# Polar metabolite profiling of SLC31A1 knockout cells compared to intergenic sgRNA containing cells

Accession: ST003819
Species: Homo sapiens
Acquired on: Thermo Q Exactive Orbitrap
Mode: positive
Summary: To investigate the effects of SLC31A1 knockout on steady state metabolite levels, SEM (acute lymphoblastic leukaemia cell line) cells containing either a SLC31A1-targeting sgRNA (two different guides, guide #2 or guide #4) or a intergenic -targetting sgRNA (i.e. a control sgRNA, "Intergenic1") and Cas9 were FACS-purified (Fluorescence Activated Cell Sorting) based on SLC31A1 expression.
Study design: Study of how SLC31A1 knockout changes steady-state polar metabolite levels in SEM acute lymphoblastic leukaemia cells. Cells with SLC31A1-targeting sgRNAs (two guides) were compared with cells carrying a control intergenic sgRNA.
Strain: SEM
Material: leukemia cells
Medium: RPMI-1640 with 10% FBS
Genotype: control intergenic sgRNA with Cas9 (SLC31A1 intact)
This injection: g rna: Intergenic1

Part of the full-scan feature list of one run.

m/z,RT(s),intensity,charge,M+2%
157.049,171,1.8e6,1,-
234.077,171,1.6e6,-,-
133.076,171,1.0e6,-,-
211.071,171,4.9e5,-,-
193.061,171,4.8e5,-,-
249.087,171,3.3e5,-,-
120.044,171,3.1e5,-,-
161.071,171,2.9e5,-,-
217.107,171,2.3e5,-,-
139.039,172,9.8e5,-,-
244.081,172,9.2e5,-,-
432.039,172,4.6e5,-,-
202.180,172,4.4e5,-,-
232.081,173,9.3e5,-,-
210.076,174,1.3e6,1,-
152.047,174,1.0e6,-,-
154.097,174,6.2e5,-,-
143.045,174,5.0e5,-,-
125.034,174,4.8e5,-,-
235.071,174,3.8e5,-,-
235.119,174,3.2e5,-,-
399.170,174,3.1e5,-,-
163.086,174,2.9e5,-,-
234.206,174,2.6e5,-,-
211.060,174,2.4e5,-,-
137.067,174,2.3e5,-,-
155.073,175,1.1e6,-,-
196.108,175,5.1e5,-,-
158.118,175,4.9e5,-,-
243.050,175,4.7e5,-,-
273.108,175,3.4e5,-,-
303.133,175,3.2e5,-,-
122.060,175,3.1e5,-,-
271.081,175,2.5e5,-,-
431.036,176,2.0e6,-,-
108.068,176,1.5e6,-,-
155.132,176,1.4e6,-,-
240.086,176,1.2e6,-,-
227.066,176,8.0e5,-,-
155.094,176,6.9e5,-,-
208.154,176,5.9e5,-,-
184.097,176,5.6e5,-,-
155.067,176,5.1e5,-,-
135.055,176,5.1e5,-,-
204.050,176,4.8e5,-,-
137.076,176,4.0e5,-,-
161.044,176,3.6e5,-,-
400.243,176,3.4e5,-,-
295.092,176,3.3e5,-,-
338.080,176,3.2e5,-,-
243.037,176,2.9e5,-,-
395.139,176,2.9e5,-,-
250.092,176,2.2e5,-,-
177.066,178,1.8e6,-,-
98.071,178,9.1e5,-,-
110.060,178,8.9e5,-,-
268.960,178,8.2e5,-,-
163.067,178,7.0e5,-,-
100.076,178,5.7e5,-,-
178.071,178,5.4e5,-,-
73.076,178,4.8e5,-,-
175.050,178,4.4e5,-,-
297.161,178,4.1e5,-,-
244.042,178,3.0e5,-,-
217.064,178,2.5e5,-,-
251.016,178,2.2e5,-,-
349.110,179,1.8e6,1,-
124.039,179,8.9e5,-,-
134.081,179,8.2e5,-,-
119.060,179,7.7e5,-,-
84.044,179,7.1e5,-,-
224.092,179,5.9e5,-,-
138.068,179,5.5e5,-,-
234.037,179,4.6e5,-,-
287.123,179,2.7e5,-,-
213.123,179,2.7e5,-,-
250.071,179,2.7e5,-,-
235.107,179,2.6e5,-,-
180.077,179,2.6e5,-,-
236.055,179,2.6e5,-,-
261.121,179,2.6e5,-,-
147.055,179,2.4e5,-,-
345.162,179,2.2e5,-,-
409.015,179,2.2e5,-,-
761.990,179,2.2e5,-,-
230.102,180,1.1e6,-,-
197.044,180,6.7e5,-,-
168.077,180,5.3e5,-,-
139.050,180,4.6e5,-,-
358.112,180,4.6e5,-,-
229.082,180,4.2e5,-,-
284.112,180,2.7e5,-,-
176.082,180,2.4e5,-,-
160.087,180,2.2e5,-,-
205.090,180,2.2e5,-,-
155.029,181,1.5e6,-,-
129.075,181,1.3e6,-,-
212.103,181,8.7e5,-,-
166.050,181,7.8e5,-,-
208.060,181,6.0e5,-,-
